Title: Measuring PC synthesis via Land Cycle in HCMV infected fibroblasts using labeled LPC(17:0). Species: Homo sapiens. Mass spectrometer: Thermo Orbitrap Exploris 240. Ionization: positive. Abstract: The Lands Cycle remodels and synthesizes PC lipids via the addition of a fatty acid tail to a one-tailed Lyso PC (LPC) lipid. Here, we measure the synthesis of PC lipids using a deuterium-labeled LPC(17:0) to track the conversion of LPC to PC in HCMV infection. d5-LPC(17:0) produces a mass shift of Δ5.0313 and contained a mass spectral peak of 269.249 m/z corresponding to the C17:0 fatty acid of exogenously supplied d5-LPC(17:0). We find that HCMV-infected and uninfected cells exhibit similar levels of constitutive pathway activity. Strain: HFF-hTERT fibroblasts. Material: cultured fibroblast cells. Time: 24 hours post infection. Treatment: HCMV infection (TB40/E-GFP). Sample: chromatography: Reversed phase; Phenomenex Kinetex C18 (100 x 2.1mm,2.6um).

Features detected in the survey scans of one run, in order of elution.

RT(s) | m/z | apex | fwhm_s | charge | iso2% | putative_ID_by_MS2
87 | 777.4859 | 6.5e5 | 19 | 1 | 75 |
89 | 780.4443 | 1.0e6 | 22 | 1 | - |
90 | 1308.0643 | 6.0e5 | 18 | - | - |
91 | 782.4413 | 1.2e6 | 25 | 1 | 79 |
95 | 520.1687 | 6.8e5 | 20 | 1 | 6 |
104 | 596.2000 | 1.9e6 | 20 | 1 | 9 |
109 | 442.3374 | 6.1e5 | 25 | 1 | - |
113 | 451.0999 | 2.2e6 | 24 | 1 | 3 |
114 | 440.2121 | 1.1e6 | 7 | 1 | 6 |
117 | 429.1179 | 5.5e6 | 25 | 1 | - |
117 | 446.1445 | 1.9e6 | 24 | 1 | - |
118 | 818.3583 | 7.1e5 | 32 | 1 | 16 |
119 | 500.3792 | 7.2e5 | 30 | 1 | 5 |
119 | 473.1441 | 6.5e5 | 26 | - | - |
131 | 209.1900 | 8.8e5 | 32 | - | - |
138 | 385.0918 | 3.8e6 | 30 | 1 | - |
138 | 407.0737 | 1.8e6 | 31 | 1 | - |
139 | 594.1602 | 3.1e7 | 25 | 1 | 6 |
139 | 577.1336 | 1.2e7 | 25 | 1 | 7 |
139 | 367.2379 | 4.0e6 | 21 | 1 | - | 2-Benzyl-2-dimethylamino-1-(4-morpholinophenyl)-1-butanone, C23H30N2O2 [M+H]+
139 | 402.1184 | 2.9e6 | 30 | 1 | - |
139 | 638.1864 | 1.4e6 | 25 | 1 | - |
139 | 621.1599 | 8.6e5 | 25 | 1 | - |
139 | 678.2538 | 6.4e5 | 24 | - | - |
140 | 657.0742 | 1.3e6 | 27 | 1 | 32 |
140 | 643.1417 | 1.0e6 | 25 | - | - |
141 | 599.1156 | 6.9e6 | 33 | 1 | 7 |
144 | 615.0895 | 7.1e5 | 35 | - | - |
152 | 484.2540 | 1.6e6 | 22 | - | - |
157 | 830.2282 | 8.6e5 | 23 | 1 | - |
158 | 516.2434 | 9.3e5 | 51 | 1 | - |
188 | 383.2041 | 6.0e5 | 26 | 1 | - | C18H32O7 [M+Na]+
215 | 786.2022 | 1.6e6 | 39 | 1 | 12 |
216 | 791.1575 | 7.6e5 | 39 | 1 | 14 |
250 | 978.2439 | 1.0e6 | 21 | 1 | 19 |
254 | 1170.2863 | 6.1e5 | 16 | 1 | - |
257 | 502.2928 | 6.0e5 | 26 | 1 | - |
269 | 896.4624 | 1.3e6 | 7 | 1 | 16 |
274 | 496.3397 | 8.8e5 | 17 | 1 | 5 | LPC 16:0, C24H50NO7P [M+H]+
277 | 269.0993 | 1.1e7 | 12 | 1 | 4 |
277 | 213.0369 | 7.7e5 | 12 | 1 | 4 |
278 | 241.0681 | 1.6e6 | 12 | - | - |
283 | 522.3553 | 1.1e6 | 21 | - | - | LPC 18:1, C26H52NO7P [M+H]+
284 | 414.3578 | 1.0e6 | 13 | 1 | - | CAR 17:0, C24H47NO4 [M+H]+
294 | 515.3864 | 1.8e7 | 11 | 1 | 4 |
294 | 537.3686 | 1.1e6 | 11 | 1 | 5 |
294 | 650.4388 | 1.0e6 | 11 | 1 | 7 | C33H65NO9P+
294 | 514.3804 | 7.3e5 | 10 | - | - |
294 | 510.3553 | 2.5e6 | 11 | 1 | 4 |
302 | 256.2633 | 1.4e7 | 27 | 1 | 1 |
303 | 676.4541 | 6.8e5 | 11 | 1 | - |
303 | 637.3050 | 7.6e5 | 6 | 1 | 8 |
306 | 530.4414 | 1.9e6 | 13 | 1 | 5 |
306 | 614.5350 | 6.1e5 | 12 | 1 | 9 |
307 | 369.2999 | 8.9e5 | 13 | 1 | - | C22H41O4+
307 | 535.3967 | 8.7e5 | 14 | 1 | - |
308 | 313.2737 | 1.3e6 | 7 | 1 | - | C19H37O3+
309 | 353.2662 | 1.7e6 | 7 | 1 | 2 |
309 | 524.3710 | 1.1e6 | 8 | 1 | 5 | LPC 18:0, C26H54NO7P [M+H]+
311 | 282.2791 | 2.4e6 | 7 | 1 | - |
331 | 339.2869 | 8.1e5 | 5 | 1 | - |
333 | 284.2946 | 1.9e7 | 16 | 1 | 2 |
336 | 365.3025 | 9.0e5 | 5 | 1 | - |
337 | 381.2975 | 1.3e7 | 6 | 1 | 2 |
337 | 341.3049 | 1.1e7 | 5 | 1 | 2 |
337 | 359.3155 | 6.6e6 | 5 | 1 | 2 |
337 | 402.3385 | 1.6e6 | 5 | 1 | - |
337 | 407.2939 | 1.2e6 | 5 | 1 | - |
337 | 739.6051 | 1.1e6 | 4 | 1 | 11 |
337 | 285.2787 | 7.7e5 | 5 | 1 | - |
337 | 742.6349 | 6.8e5 | 3 | 1 | - |
337 | 826.7288 | 6.2e5 | 4 | 1 | - |
338 | 429.2757 | 7.3e5 | 6 | 1 | - |
343 | 402.3214 | 1.4e6 | 5 | 1 | - |
344 | 353.3025 | 8.2e5 | 5 | 1 | - |
345 | 401.3414 | 2.1e6 | 5 | 1 | 4 |
354 | 391.2842 | 1.9e7 | 6 | 1 | 3 |
354 | 492.4045 | 9.8e6 | 9 | 1 | 5 |
354 | 413.2662 | 7.8e6 | 7 | 1 | 3 |
354 | 478.3890 | 1.9e6 | 7 | 1 | 6 |
354 | 279.1590 | 1.2e6 | 7 | 1 | - |
354 | 803.5422 | 1.1e6 | 5 | 1 | 17 |
354 | 450.3577 | 1.1e6 | 7 | 1 | - |
355 | 371.3155 | 5.7e6 | 4 | 1 | - |
355 | 472.4359 | 1.7e6 | 4 | 1 | - |
355 | 393.2975 | 8.6e5 | 4 | 1 | - |
356 | 367.3181 | 6.5e5 | 5 | 1 | - |
358 | 1153.7193 | 9.5e5 | 4 | 1 | 26 |
359 | 312.3260 | 8.7e5 | 9 | 1 | - |
363 | 338.3416 | 1.4e7 | 5 | 1 | 3 | C22H43NO [M+H]+
363 | 360.3236 | 1.1e6 | 5 | 1 | - |
364 | 642.5662 | 4.6e6 | 7 | 1 | 10 |
364 | 628.5506 | 8.7e5 | 7 | 1 | 9 |
365 | 558.4725 | 1.1e7 | 6 | 1 | 6 |
365 | 397.3312 | 5.7e6 | 6 | 1 | 3 |
365 | 563.4278 | 4.7e6 | 7 | 1 | 6 |
365 | 369.2998 | 1.9e6 | 7 | 1 | 3 |
365 | 600.5195 | 6.4e5 | 7 | 1 | 8 |
375 | 419.3156 | 9.4e5 | 18 | 1 | 4 |
376 | 502.4102 | 8.7e5 | 14 | 1 | 6 |
379 | 762.6234 | 1.7e6 | 5 | 1 | 12 |
381 | 1024.6767 | 2.2e6 | 4 | 1 | 23 |
381 | 1046.6586 | 1.4e6 | 4 | 1 | 21 |
383 | 675.5430 | 1.2e6 | 8 | 1 | 9 | C37H75N2O6P [M+H]+
385 | 340.3573 | 8.3e5 | 5 | 1 | - | C22H46NO+
387 | 797.5295 | 5.8e5 | 5 | 1 | 12 | C42H79NaO10P+
391 | 701.5587 | 1.9e6 | 8 | 1 | 9 | C39H78N2O6P+
391 | 862.6239 | 6.0e5 | 3 | 1 | 17 | Hex2Cer 34:1;O2, C46H87NO13 [M+H]+
391 | 890.5741 | 2.0e6 | 5 | 1 | 15 |
391 | 895.5293 | 1.7e6 | 5 | 1 | 15 | C46H81O13P [M+Na]+
391 | 613.5188 | 1.2e6 | 5 | 1 | 9 | C40H69O4+
391 | 873.5476 | 8.7e5 | 5 | 1 | 13 | C46H82O13P+
391 | 917.5112 | 5.8e5 | 5 | 1 | 12 |
392 | 1038.6923 | 6.9e5 | 4 | 1 | 21 |
395 | 429.3727 | 8.0e5 | 4 | 1 | - | C29H49O2+
396 | 689.5587 | 1.2e6 | 10 | 1 | 10 |
400 | 537.5352 | 1.7e6 | 6 | 1 | 8 | C34H69N2O2+
400 | 704.5221 | 1.3e6 | 15 | 1 | 9 | C38H74NO8P [M+H]+
400 | 462.1465 | 3.0e6 | 4 | 1 | 19 |
400 | 429.0887 | 1.8e6 | 5 | 1 | 21 |
400 | 445.1200 | 1.7e6 | 4 | 1 | 16 |
400 | 359.0284 | 1.3e6 | 4 | 1 | 13 |
402 | 764.6389 | 2.9e6 | 7 | 1 | 11 |
402 | 531.4076 | 1.8e6 | 4 | 1 | 6 | C30H58O5S [M+H]+
404 | 904.5895 | 3.5e6 | 5 | 1 | 17 |
404 | 909.5448 | 2.8e6 | 5 | 1 | 15 |
404 | 627.5342 | 1.7e6 | 5 | 1 | 11 | C41H71O4+
404 | 887.5632 | 1.2e6 | 5 | 1 | 14 |
404 | 931.5266 | 9.3e5 | 5 | 1 | 12 |
405 | 715.5741 | 1.0e6 | 9 | 1 | 11 |
405 | 692.5220 | 6.6e5 | 12 | 1 | - |
406 | 530.4414 | 7.6e6 | 10 | 1 | - |
406 | 535.3967 | 3.3e6 | 10 | 1 | 6 |
406 | 722.5535 | 1.1e6 | 4 | 1 | 14 |
406 | 600.5195 | 9.9e5 | 12 | - | - |
406 | 700.5718 | 6.8e5 | 4 | 1 | - | HexCer 34:1;O2, C40H77NO8 [M+H]+
407 | 369.2998 | 3.5e6 | 11 | 1 | - | C22H41O4+
407 | 873.5448 | 1.5e6 | 5 | 1 | - |
407 | 591.5344 | 1.4e6 | 5 | 1 | 7 | C38H71O4+
407 | 892.5894 | 1.4e6 | 5 | 1 | - |
407 | 897.5450 | 1.2e6 | 5 | 1 | - |
407 | 868.5894 | 1.0e6 | 5 | 1 | 19 |
408 | 851.5628 | 7.1e5 | 5 | 1 | 17 |
409 | 703.5740 | 5.0e7 | 8 | 1 | 10 |
409 | 725.5560 | 5.9e6 | 8 | 1 | 9 |
409 | 614.5350 | 5.5e6 | 10 | 1 | 9 |
409 | 793.5430 | 7.6e5 | 10 | 1 | 16 |
409 | 572.4881 | 6.5e5 | 10 | 1 | - |
413 | 718.5375 | 2.5e6 | 17 | - | - |
415 | 586.5038 | 1.2e7 | 7 | 1 | 7 |
415 | 591.4592 | 4.7e6 | 6 | 1 | 7 |
415 | 397.3312 | 4.5e6 | 6 | 1 | 3 |
415 | 425.3625 | 4.4e6 | 6 | 1 | 4 |
415 | 719.5409 | 9.5e5 | 18 | 1 | - |
415 | 607.4332 | 7.7e5 | 6 | 1 | - |
416 | 670.5976 | 8.2e6 | 6 | 1 | 9 |
416 | 730.5374 | 3.2e6 | 21 | 1 | 10 |
416 | 656.5820 | 1.5e6 | 6 | 1 | 10 |
416 | 628.5506 | 1.1e6 | 6 | - | - |
419 | 729.5898 | 9.6e5 | 11 | 1 | - | C41H82N2O6P+
420 | 707.5409 | 2.6e6 | 11 | 1 | - |
420 | 933.5421 | 8.0e5 | 4 | 1 | - |
421 | 911.5604 | 2.7e6 | 5 | 1 | 14 |
421 | 736.5692 | 1.7e6 | 5 | 1 | 10 |
421 | 887.5605 | 6.8e5 | 5 | 1 | - | C45H85O13P [M+Na]+
422 | 629.5499 | 2.8e6 | 6 | 1 | 10 |
422 | 889.5789 | 2.0e6 | 6 | 1 | 12 |
422 | 714.5872 | 1.6e6 | 5 | 1 | 14 | HexCer 35:1;O2, C41H79NO8 [M+H]+
422 | 518.4929 | 1.4e6 | 5 | 1 | - | C34H64NO2+
422 | 727.5720 | 1.2e6 | 8 | 1 | 10 |
422 | 696.5764 | 7.9e5 | 4 | 1 | - | C41H78NO7+
423 | 705.5900 | 1.5e7 | 7 | 1 | 10 |
423 | 706.5374 | 6.0e6 | 12 | - | - | C38H77NO8P+
423 | 906.6050 | 4.7e6 | 6 | 1 | 15 |
423 | 605.5500 | 1.4e6 | 4 | 1 | 9 | C39H73O4+
423 | 1237.8141 | 1.3e6 | 4 | 1 | 22 |
423 | 882.6049 | 1.1e6 | 5 | 1 | 13 |
423 | 690.5064 | 1.0e6 | 8 | 1 | - |
423 | 865.5783 | 6.6e5 | 5 | 1 | - |
423 | 744.5530 | 5.0e6 | 17 | 1 | 12 | C41H79NO8P+
423 | 756.5527 | 3.7e6 | 9 | 1 | 18 |
423 | 776.5424 | 3.4e6 | 6 | 1 | 11 |
423 | 369.3515 | 1.4e6 | 4 | 1 | - |
423 | 788.5425 | 1.2e6 | 6 | 1 | 8 | PS 36:2, C42H78NO10P [M+H]+
423 | 762.5268 | 1.1e6 | 6 | 1 | - | PS 34:1, C40H76NO10P [M+H]+
423 | 836.5419 | 1.0e6 | 6 | 1 | - |
423 | 781.5738 | 9.3e5 | 6 | - | - |
423 | 798.5245 | 6.9e5 | 10 | 1 | 11 |
424 | 717.5897 | 2.7e7 | 7 | 1 | 10 | C40H81N2O6P [M+H]+
424 | 764.5212 | 4.5e6 | 4 | 1 | - |
424 | 716.5217 | 2.3e6 | 5 | 1 | - | C39H75NO8P+
424 | 497.3578 | 9.6e5 | 6 | 1 | - |
424 | 932.6203 | 5.8e5 | 4 | 1 | - |
425 | 1263.8299 | 3.2e6 | 4 | 1 | 30 |
425 | 752.5212 | 2.7e6 | 5 | 1 | - | PE 37:5, C42H74NO8P [M+H]+
425 | 739.5716 | 1.5e6 | 11 | 1 | 14 |
425 | 814.5584 | 1.1e6 | 7 | 1 | - |
426 | 1285.8118 | 8.0e5 | 5 | 1 | 36 |
426 | 536.5035 | 7.0e5 | 7 | 1 | - | Cer 34:2;O2, C34H65NO3 [M+H]+
428 | 737.5843 | 2.0e6 | 15 | - | - |
428 | 722.5112 | 1.9e6 | 6 | 1 | 10 | C41H73NO7P+
428 | 740.5215 | 1.8e6 | 6 | 1 | - |
428 | 744.4930 | 7.4e5 | 5 | 1 | - |
428 | 732.5529 | 3.3e7 | 15 | 1 | 11 |
428 | 506.4929 | 7.1e5 | 4 | 1 | - | C33H64NO2+
428 | 762.5034 | 6.6e5 | 5 | 1 | - |
428 | 920.6206 | 6.4e5 | 5 | 1 | 20 |
431 | 738.5858 | 2.1e6 | 6 | 1 | 10 |
431 | 790.5371 | 1.7e6 | 5 | 1 | - | PE 40:7, C45H76NO8P [M+H]+
431 | 716.6028 | 1.5e6 | 4 | 1 | - |
432 | 806.5682 | 3.0e6 | 17 | 1 | 14 |
432 | 799.5996 | 5.7e6 | 11 | 1 | - |
432 | 794.5683 | 4.0e6 | 12 | 1 | 15 |
432 | 704.5219 | 2.4e6 | 7 | 1 | - |
432 | 749.5815 | 1.3e6 | 21 | - | - |
432 | 726.5038 | 9.4e5 | 6 | 1 | - |
433 | 725.5844 | 1.7e6 | 11 | 1 | 11 |
434 | 720.5532 | 6.4e6 | 12 | 1 | 10 | C39H79NO8P+
434 | 536.1652 | 3.5e6 | 4 | 1 | 26 |
434 | 766.5369 | 3.4e6 | 10 | 1 | 10 | C43H77NO8P+
434 | 503.1074 | 1.1e6 | 3 | - | - |
434 | 788.5189 | 1.1e6 | 5 | 1 | - |
435 | 782.5683 | 8.4e6 | 11 | 1 | 12 |
435 | 763.5996 | 2.8e6 | 12 | 1 | 12 |
436 | 758.5682 | 3.2e7 | 13 | 1 | 12 | PC 34:2, C42H80NO8P [M+H]+
436 | 750.5862 | 9.7e5 | 8 | - | - |
437 | 719.6055 | 2.1e7 | 9 | 1 | 10 |
437 | 790.5582 | 3.6e6 | 19 | 1 | 16 |
437 | 770.5686 | 1.7e6 | 17 | - | - | C43H80NO8P [M+H]+
437 | 812.5401 | 1.7e6 | 15 | 1 | 9 |
437 | 787.5998 | 8.9e5 | 13 | 1 | - |
437 | 741.5875 | 2.7e6 | 10 | 1 | 12 | C40H83N2O6P [M+Na]+
438 | 832.5840 | 1.7e6 | 11 | 1 | 19 | C48H82NO8P [M+H]+
438 | 834.5223 | 6.2e5 | 11 | 1 | - |
439 | 558.4725 | 2.5e7 | 6 | 1 | 6 |
439 | 642.5662 | 1.5e7 | 6 | 1 | 10 |
439 | 397.3312 | 1.3e7 | 6 | 1 | 3 | C24H45O4+
439 | 778.5369 | 7.2e6 | 5 | 1 | - |
439 | 731.6054 | 6.6e6 | 9 | 1 | 11 | C41H84N2O6P+
439 | 369.2998 | 4.0e6 | 6 | 1 | - |
439 | 628.5505 | 3.1e6 | 6 | 1 | 9 |
439 | 800.5188 | 2.5e6 | 5 | 1 | 14 | C44H76NNaO8P+
439 | 730.5374 | 1.9e6 | 10 | 1 | - | C40H77NO8P+
439 | 775.5999 | 1.2e6 | 12 | - | - |
439 | 771.5718 | 9.5e5 | 17 | 1 | - |
439 | 585.4833 | 8.3e5 | 6 | 1 | - |
439 | 640.5506 | 7.6e5 | 7 | 1 | - |
439 | 792.5516 | 7.4e5 | 5 | - | - |
439 | 752.5189 | 7.4e5 | 8 | - | - |
439 | 753.5871 | 6.5e5 | 9 | 1 | - |
439 | 822.5007 | 6.4e5 | 4 | 1 | - |
439 | 830.5658 | 6.1e5 | 14 | - | - |
440 | 563.4278 | 8.7e6 | 6 | 1 | 6 |
440 | 808.5839 | 8.1e6 | 14 | 1 | 17 |
440 | 600.5194 | 2.2e6 | 6 | 1 | 8 |
440 | 579.4017 | 1.9e6 | 6 | 1 | 6 |
441 | 748.5265 | 4.8e6 | 6 | 1 | 16 |
441 | 770.5083 | 1.8e6 | 6 | 1 | - |
441 | 798.5009 | 6.1e5 | 6 | 1 | - |
441 | 792.4909 | 6.1e5 | 4 | 1 | - |
442 | 746.5686 | 5.7e7 | 13 | 1 | 12 | C41H81NO8P+
442 | 754.5368 | 8.4e6 | 5 | 1 | 10 |
442 | 776.5189 | 2.7e6 | 5 | 1 | - |
443 | 502.4980 | 1.5e6 | 4 | 1 | - |
443 | 264.2684 | 7.7e5 | 4 | - | - |
444 | 520.5085 | 2.4e7 | 4 | 1 | 6 | C34H66NO2+
444 | 751.5996 | 2.0e7 | 13 | 1 | 11 |
444 | 538.5191 | 8.2e6 | 4 | 1 | 8 | Cer 34:1;O2, C34H67NO3 [M+H]+
444 | 560.5009 | 5.7e6 | 4 | 1 | 10 |
444 | 639.6393 | 2.9e6 | 3 | 1 | 8 |
444 | 564.5152 | 1.4e6 | 4 | 1 | - |
444 | 768.4904 | 9.9e5 | 6 | 1 | - |
444 | 665.6353 | 9.4e5 | 4 | 1 | - |
445 | 724.5268 | 1.1e7 | 6 | 1 | 12 | C41H75NO7P+
445 | 746.5090 | 4.2e6 | 5 | 1 | 6 | C41H74NNaO7P+
445 | 742.5373 | 9.5e5 | 6 | 1 | - |
445 | 722.5265 | 9.4e5 | 5 | 1 | - |
445 | 730.6187 | 7.3e5 | 4 | - | - |
446 | 663.4532 | 1.6e7 | 5 | 1 | 10 |
446 | 764.5730 | 6.9e6 | 5 | 1 | - |
446 | 680.4796 | 3.2e6 | 5 | 1 | 10 |
446 | 750.5574 | 2.3e6 | 5 | 1 | - |
446 | 813.6152 | 1.5e6 | 16 | 1 | - |
446 | 685.4348 | 1.2e6 | 5 | 1 | - |
446 | 723.5689 | 9.0e5 | 5 | 1 | - |
447 | 718.5375 | 1.1e7 | 5 | 1 | 5 | C39H77NO8P+
447 | 825.6153 | 7.0e6 | 10 | 1 | 16 |
447 | 820.5839 | 5.6e6 | 9 | 1 | 14 |
447 | 762.6229 | 5.3e6 | 6 | 1 | 13 |
447 | 780.5523 | 3.7e6 | 6 | 1 | - |
447 | 774.5422 | 3.3e6 | 6 | 1 | - | C45H77NO7P+
447 | 740.5193 | 3.1e6 | 6 | 1 | 11 |
447 | 802.5344 | 1.2e6 | 5 | 1 | - |
447 | 762.5010 | 1.0e6 | 5 | 1 | - |
448 | 801.6152 | 3.1e7 | 10 | 1 | 14 |
448 | 772.5838 | 3.1e7 | 12 | 1 | 13 |
448 | 796.5839 | 2.2e7 | 10 | 1 | 14 |
448 | 734.5688 | 2.2e7 | 10 | 1 | 10 |
448 | 784.5841 | 1.2e7 | 17 | - | - |
448 | 739.6001 | 3.1e6 | 11 | 1 | 12 |
448 | 786.5901 | 1.9e6 | 12 | - | - |
448 | 716.5582 | 1.4e6 | 12 | - | - |
448 | 721.6445 | 1.3e6 | 10 | 1 | 15 |
448 | 577.5186 | 6.2e5 | 6 | 1 | - |
449 | 1265.8456 | 1.3e6 | 4 | 1 | 45 |
449 | 790.5736 | 6.9e5 | 10 | 1 | - |
449 | 660.5921 | 6.2e5 | 5 | 1 | - |
449 | 565.5663 | 2.4e6 | 5 | 1 | - |
449 | 818.5660 | 1.4e6 | 10 | 1 | - |
449 | 1287.8275 | 8.0e5 | 4 | 1 | - |
450 | 750.5423 | 9.1e6 | 6 | 1 | 13 | C43H77NO7P+
450 | 772.5242 | 3.1e6 | 6 | 1 | - | C43H76NNaO7P+
450 | 734.6243 | 2.6e6 | 9 | 1 | - |
450 | 824.6012 | 8.4e5 | 14 | - | - |
450 | 755.6028 | 6.7e5 | 8 | - | - |
450 | 717.5616 | 6.6e5 | 14 | - | - |
450 | 794.5059 | 6.2e5 | 6 | 1 | - |
452 | 777.6152 | 1.6e7 | 12 | 1 | 12 |
453 | 744.5532 | 1.1e7 | 6 | 1 | - |
453 | 785.5873 | 6.3e6 | 16 | - | - |
453 | 733.6212 | 5.8e6 | 9 | - | - | C41H85N2O6P [M+H]+
453 | 766.5345 | 3.6e6 | 6 | 1 | - |
453 | 822.6000 | 3.6e6 | 10 | 1 | - | C47H85NO8P+
453 | 766.5734 | 3.0e6 | 11 | 1 | - |
453 | 768.6241 | 1.3e6 | 11 | - | - |
453 | 790.6186 | 1.2e6 | 9 | - | - |
453 | 788.5164 | 8.4e5 | 6 | 1 | - |
453 | 603.5345 | 5.8e5 | 6 | - | - |
453 | 760.5838 | 2.0e8 | 11 | 1 | 12 |
453 | 792.5526 | 4.3e6 | 5 | 1 | - |
453 | 827.6314 | 3.0e6 | 11 | 1 | 19 |
453 | 850.5529 | 1.4e6 | 10 | 1 | 12 |
453 | 706.5374 | 1.2e6 | 6 | 1 | - |
453 | 814.5343 | 1.2e6 | 4 | 1 | - |
453 | 867.5432 | 6.6e5 | 12 | 1 | - |
454 | 540.5348 | 5.4e6 | 4 | 1 | - |
454 | 745.6212 | 1.5e6 | 10 | 1 | - | C42H85N2O6P [M+H]+
454 | 562.5166 | 1.1e6 | 4 | - | - |
455 | 782.5660 | 1.2e7 | 11 | 1 | 7 |
455 | 764.6091 | 2.1e6 | 10 | - | - |
455 | 798.5393 | 1.1e6 | 7 | 1 | - |
456 | 765.6151 | 5.3e7 | 12 | 1 | 12 |
456 | 768.5524 | 1.7e7 | 5 | 1 | 10 |
456 | 790.5345 | 4.8e6 | 6 | 1 | 9 |
456 | 762.5422 | 4.0e6 | 5 | 1 | - |
456 | 792.5890 | 1.7e6 | 15 | - | - |
456 | 784.5242 | 1.3e6 | 5 | 1 | - |
456 | 776.5577 | 6.7e5 | 6 | - | - |
457 | 812.5165 | 1.3e6 | 4 | 1 | - |
458 | 534.5242 | 9.7e6 | 4 | 1 | 8 | C35H68NO2+
458 | 552.5348 | 3.9e6 | 4 | 1 | 8 | Cer 35:1;O2, C35H69NO3 [M+H]+
458 | 574.5165 | 2.4e6 | 4 | 1 | - |
458 | 653.6551 | 1.2e6 | 4 | - | - |
458 | 793.5922 | 9.4e5 | 15 | - | - |
458 | 516.5137 | 6.7e5 | 4 | - | - |
458 | 578.5309 | 6.0e5 | 5 | 1 | - |
459 | 738.5426 | 3.0e6 | 6 | 1 | 11 | C42H77NO7P+
459 | 778.5352 | 9.8e5 | 5 | 1 | - |
460 | 756.5529 | 3.0e6 | 5 | 1 | - | C42H79NO8P+
460 | 730.5739 | 8.4e5 | 14 | - | - |
460 | 818.6045 | 7.5e5 | 13 | 1 | - |
461 | 786.5994 | 1.1e8 | 10 | 1 | 12 |
461 | 732.5531 | 2.4e7 | 5 | 1 | - |
461 | 810.5996 | 1.4e7 | 15 | - | - | C46H85NO8P+
461 | 791.6308 | 9.0e6 | 11 | 1 | 14 |
461 | 754.5347 | 6.0e6 | 6 | 1 | 8 |
461 | 737.5846 | 2.8e6 | 5 | 1 | - |
461 | 834.5996 | 2.7e6 | 13 | 1 | - | PC 40:6, C48H84NO8P [M+H]+
461 | 776.5166 | 1.3e6 | 6 | 1 | - |
461 | 591.5343 | 1.3e6 | 4 | 1 | - |
461 | 1108.7706 | 1.3e6 | 3 | 1 | - |
461 | 769.5926 | 9.6e5 | 22 | - | - |
461 | 1130.7527 | 9.5e5 | 3 | 1 | - |
461 | 839.6305 | 7.8e5 | 9 | 1 | - |
461 | 624.6397 | 6.0e5 | 3 | - | - |
461 | 753.6155 | 1.4e7 | 10 | - | - |
461 | 764.6387 | 1.0e7 | 5 | 1 | 14 |
461 | 537.5351 | 5.7e6 | 5 | 1 | 7 |
461 | 795.6079 | 1.9e6 | 13 | 1 | - |
461 | 812.6055 | 1.8e6 | 13 | - | - |
461 | 638.6553 | 1.1e6 | 3 | 1 | - |
462 | 816.5500 | 5.8e5 | 7 | 1 | - |
463 | 610.1837 | 4.9e6 | 4 | 1 | 31 |
463 | 726.5425 | 2.7e6 | 6 | 1 | - |
463 | 876.5682 | 7.0e5 | 11 | 1 | - |
464 | 748.5842 | 3.3e7 | 10 | 1 | 12 |
464 | 614.5349 | 1.6e7 | 6 | 1 | 9 |
464 | 698.6286 | 1.2e7 | 5 | 1 | 10 |
464 | 811.6028 | 6.5e6 | 16 | - | - |
464 | 754.6188 | 6.4e6 | 10 | 1 | 5 |
464 | 702.5424 | 4.8e6 | 6 | 1 | 8 | C39H76NO7P [M+H]+
464 | 1134.7861 | 4.6e6 | 4 | 1 | 29 |
464 | 619.4903 | 4.0e6 | 5 | 1 | 11 |
464 | 794.6047 | 3.1e6 | 13 | - | - |
464 | 453.3936 | 2.9e6 | 5 | 1 | - | C28H53O4+
464 | 815.6309 | 2.9e6 | 12 | 1 | - |
464 | 1156.7681 | 2.7e6 | 5 | 1 | 28 |
464 | 684.6129 | 2.3e6 | 4 | 1 | 9 |
464 | 764.5581 | 2.1e6 | 6 | 1 | - | C44H79NO7P+
464 | 768.5894 | 1.9e6 | 24 | - | - |
